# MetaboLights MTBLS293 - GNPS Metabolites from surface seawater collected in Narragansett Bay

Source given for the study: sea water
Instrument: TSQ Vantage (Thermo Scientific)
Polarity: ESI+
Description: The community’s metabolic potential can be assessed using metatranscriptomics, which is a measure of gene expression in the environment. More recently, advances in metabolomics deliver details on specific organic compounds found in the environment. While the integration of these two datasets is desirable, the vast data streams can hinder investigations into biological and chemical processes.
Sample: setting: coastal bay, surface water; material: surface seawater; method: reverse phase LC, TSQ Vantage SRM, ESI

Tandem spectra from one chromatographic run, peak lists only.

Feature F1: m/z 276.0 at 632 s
161.1 | 4
175.1 | 5
197.3 | 14
200.3 | 9
212.2 | 11
221.1 | 5
229.9 | 6
234.4 | 20
234.9 | 91
240.3 | 22
241.0 | 100
257.3 | 15
258.2 | 27
258.9 | 36
276.2 | 14

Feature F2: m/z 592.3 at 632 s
234.9 | 14
241.0 | 14
261.3 | 6
279.0 | 5
312.1 | 5
323.1 | 19
366.9 | 14
375.1 | 4
380.2 | 9
385.3 | 16
414.5 | 4
445.3 | 12
473.0 | 5
473.6 | 9
529.3 | 24
548.5 | 9
557.1 | 4
565.4 | 9
574.4 | 24
575.2 | 100
583.1 | 12

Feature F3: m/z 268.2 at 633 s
136.0 | 40
152.1 | 7
167.1 | 6
186.1 | 7
194.2 | 20
205.1 | 10
208.3 | 25
211.1 | 6
212.1 | 5
222.1 | 4
223.1 | 80
225.1 | 10
227.0 | 19
232.3 | 7
233.3 | 4
240.0 | 6
241.1 | 19
243.8 | 5
250.1 | 100
250.8 | 23
268.3 | 17

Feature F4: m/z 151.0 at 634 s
88.9 | 53
106.8 | 7
109.9 | 53
123.0 | 8
128.0 | 5
129.3 | 12
129.8 | 27
130.4 | 100
133.0 | 47
138.7 | 13
139.3 | 16
151.0 | 12

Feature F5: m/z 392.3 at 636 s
149.0 | 100
150.0 | 34
166.9 | 17
168.0 | 18
260.9 | 11
261.5 | 10
278.9 | 15
279.9 | 35
355.9 | 5
357.0 | 7
374.3 | 10
375.1 | 5

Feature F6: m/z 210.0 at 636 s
95.3 | 8
127.1 | 100
128.0 | 15
148.0 | 10
149.2 | 10
150.3 | 7
152.2 | 8
153.1 | 12
154.0 | 23
163.0 | 11
165.2 | 8
168.0 | 12
168.8 | 83
173.9 | 13
181.2 | 13
188.9 | 8
189.9 | 30
191.2 | 14
192.0 | 19
192.9 | 61
193.9 | 53
210.2 | 66

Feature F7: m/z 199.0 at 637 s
66.9 | 9
68.9 | 35
71.9 | 13
78.9 | 14
81.0 | 31
82.9 | 63
86.0 | 15
93.0 | 34
95.0 | 35
97.0 | 71
98.0 | 9
100.1 | 19
106.9 | 32
111.0 | 28
113.9 | 23
121.0 | 33
125.0 | 12
128.0 | 17
158.0 | 69
163.1 | 9
181.1 | 23
199.2 | 100

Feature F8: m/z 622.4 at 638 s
220.9 | 5
235.8 | 5
323.0 | 4
467.1 | 5
562.5 | 5
587.1 | 5
588.0 | 10
605.2 | 24
606.2 | 100

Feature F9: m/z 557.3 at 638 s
259.2 | 12
377.3 | 5
395.1 | 63
396.2 | 13
401.3 | 11
447.2 | 100
448.3 | 17
475.1 | 63
476.2 | 4
515.2 | 29
539.3 | 9
548.4 | 4

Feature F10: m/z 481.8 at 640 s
278.8 | 6
280.9 | 100
295.8 | 6
297.7 | 40
319.3 | 7
360.7 | 20
377.4 | 12
384.3 | 36
385.0 | 8
401.7 | 9
445.2 | 4
463.2 | 5
464.1 | 7

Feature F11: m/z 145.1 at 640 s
71.0 | 12
72.0 | 10
81.0 | 4
86.8 | 5
96.9 | 5
97.9 | 8
99.0 | 10
100.8 | 7
102.2 | 6
103.0 | 10
103.8 | 100
108.9 | 46
115.9 | 14
116.8 | 8
122.0 | 5
124.5 | 31
125.1 | 10
127.0 | 33
128.0 | 24
136.0 | 6
144.9 | 27

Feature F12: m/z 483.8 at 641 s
280.9 | 37
281.9 | 13
282.9 | 100
297.5 | 12
299.8 | 67
362.8 | 8
369.1 | 5
378.5 | 9
379.6 | 15
384.4 | 8
385.0 | 7
385.5 | 7
386.4 | 67
403.9 | 17
434.3 | 4
447.1 | 4
465.0 | 15
465.8 | 9
466.4 | 8
474.2 | 5

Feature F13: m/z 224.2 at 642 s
121.1 | 16
164.1 | 20
165.1 | 45
178.0 | 16
179.1 | 8
183.0 | 55
187.7 | 4
200.8 | 5
203.4 | 5
206.2 | 13
207.2 | 100
224.1 | 13

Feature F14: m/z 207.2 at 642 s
73.0 | 25
116.9 | 13
130.9 | 100
148.9 | 52
151.1 | 10
161.0 | 11
175.0 | 8
189.2 | 39
206.9 | 6

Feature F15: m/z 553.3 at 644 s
337.2 | 18
428.9 | 6
430.0 | 23
446.4 | 5
471.2 | 7
482.2 | 23
485.2 | 5
499.1 | 6
500.0 | 55
506.8 | 5
507.5 | 6
510.0 | 4
515.3 | 7
517.2 | 7
517.9 | 35
534.4 | 7
535.1 | 17
535.7 | 100
536.4 | 9
544.5 | 11

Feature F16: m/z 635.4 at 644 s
221.2 | 28
223.1 | 24
265.0 | 61
274.2 | 25
294.2 | 47
309.1 | 41
327.4 | 13
355.9 | 31
403.2 | 13
415.3 | 34
417.5 | 10
485.3 | 24
554.7 | 27
589.0 | 12
591.2 | 29
597.3 | 15
599.2 | 100
600.0 | 26
613.6 | 34
617.4 | 56
618.1 | 11
626.4 | 41

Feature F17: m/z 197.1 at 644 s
135.0 | 59
161.0 | 14
179.0 | 100

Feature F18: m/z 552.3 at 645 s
267.2 | 9
319.2 | 15
337.1 | 40
354.9 | 9
411.2 | 5
428.5 | 14
429.0 | 42
481.1 | 42
498.4 | 8
499.1 | 76
516.2 | 5
516.9 | 50
534.3 | 65
534.9 | 100

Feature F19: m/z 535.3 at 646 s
199.3 | 15
261.9 | 33
267.5 | 15
337.1 | 41
355.0 | 13
387.2 | 22
401.2 | 20
401.9 | 18
428.8 | 35
433.1 | 30
445.0 | 10
447.1 | 15
461.8 | 32
476.3 | 24
481.2 | 44
482.6 | 14
484.9 | 13
498.2 | 13
499.0 | 76
517.0 | 100
519.0 | 19
526.7 | 31

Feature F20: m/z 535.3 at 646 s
245.1 | 19
259.2 | 4
341.2 | 19
362.2 | 20
385.1 | 25
423.6 | 47
424.2 | 37
427.8 | 62
433.0 | 22
446.8 | 33
473.1 | 15
483.1 | 46
491.4 | 23
497.9 | 11
499.8 | 92
501.1 | 38
503.5 | 9
518.1 | 57
526.7 | 100
527.3 | 50

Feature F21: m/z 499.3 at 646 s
161.2 | 4
173.0 | 6
183.0 | 5
184.9 | 5
199.2 | 10
211.2 | 5
227.2 | 21
245.1 | 24
263.3 | 17
269.1 | 6
277.3 | 5
319.1 | 67
337.1 | 93
361.3 | 16
389.1 | 4
407.1 | 6
409.3 | 6
415.3 | 7
445.2 | 24
463.2 | 46
481.1 | 100
481.7 | 24

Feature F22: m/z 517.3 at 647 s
227.3 | 7
337.2 | 84
355.2 | 67
386.1 | 64
417.4 | 24
427.8 | 29
437.5 | 10
444.3 | 11
451.2 | 29
459.5 | 4
476.0 | 14
481.1 | 18
487.4 | 18
488.9 | 21
499.1 | 100
499.8 | 46
503.7 | 29
504.2 | 13
508.2 | 50

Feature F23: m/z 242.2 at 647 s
89.8 | 13
99.9 | 16
109.0 | 12
136.2 | 8
152.4 | 22
157.2 | 10
170.0 | 24
183.0 | 11
185.9 | 20
195.6 | 8
196.2 | 25
197.1 | 58
199.3 | 10
200.9 | 17
202.2 | 12
207.1 | 7
211.1 | 11
214.0 | 9
221.1 | 37
224.2 | 100
225.2 | 60
242.2 | 97

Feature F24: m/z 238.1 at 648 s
121.1 | 11
167.0 | 6
171.8 | 26
181.0 | 24
192.2 | 40
193.1 | 34
194.9 | 18
197.0 | 66
201.0 | 70
201.7 | 10
207.1 | 17
209.8 | 30
211.0 | 22
220.0 | 41
221.0 | 15
229.2 | 100
238.2 | 43

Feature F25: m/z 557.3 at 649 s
184.9 | 8
259.2 | 15
277.1 | 8
331.2 | 10
357.2 | 7
395.2 | 33
396.2 | 41
397.3 | 9
401.2 | 100
402.1 | 46
429.3 | 8
447.1 | 11
448.6 | 14
469.4 | 7
475.2 | 20
476.1 | 14
487.3 | 48
488.1 | 45
498.4 | 7
515.2 | 92
516.3 | 100
540.3 | 19

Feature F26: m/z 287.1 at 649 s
147.1 | 6
165.0 | 10
185.0 | 22
188.2 | 9
197.0 | 10
206.0 | 54
209.1 | 52
209.7 | 7
215.1 | 26
223.1 | 26
227.1 | 7
227.9 | 9
243.1 | 20
245.9 | 26
246.7 | 9
257.3 | 19
266.1 | 100
266.6 | 18
269.1 | 74
269.6 | 19
278.0 | 81
278.7 | 14

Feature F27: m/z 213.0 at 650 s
88.0 | 15
93.8 | 22
95.1 | 7
107.0 | 6
119.0 | 19
120.9 | 4
166.7 | 100
170.1 | 14
171.2 | 9
172.0 | 11
177.0 | 6
185.1 | 4
194.2 | 7
195.0 | 53
196.0 | 7
200.5 | 11
204.0 | 5
213.1 | 39

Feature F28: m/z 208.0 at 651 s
132.0 | 14
149.1 | 21
166.9 | 100
180.2 | 5
185.0 | 26
187.1 | 5
189.8 | 16
190.5 | 6
208.2 | 14

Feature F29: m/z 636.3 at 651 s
204.3 | 24
235.1 | 40
323.1 | 33
371.5 | 23
405.2 | 26
429.3 | 36
463.2 | 42
470.9 | 22
489.1 | 38
497.4 | 32
505.3 | 17
540.5 | 30
548.9 | 49
554.8 | 32
569.3 | 29
572.8 | 100
573.3 | 61
577.2 | 23
618.3 | 58
619.5 | 73
626.6 | 38
628.0 | 71

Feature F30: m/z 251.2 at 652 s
116.8 | 100
135.0 | 16
174.9 | 62
184.1 | 4
189.0 | 6
193.0 | 14
195.1 | 11
207.0 | 10
209.9 | 9
215.1 | 11
223.1 | 6
230.0 | 8
231.2 | 5
233.1 | 88
251.2 | 10
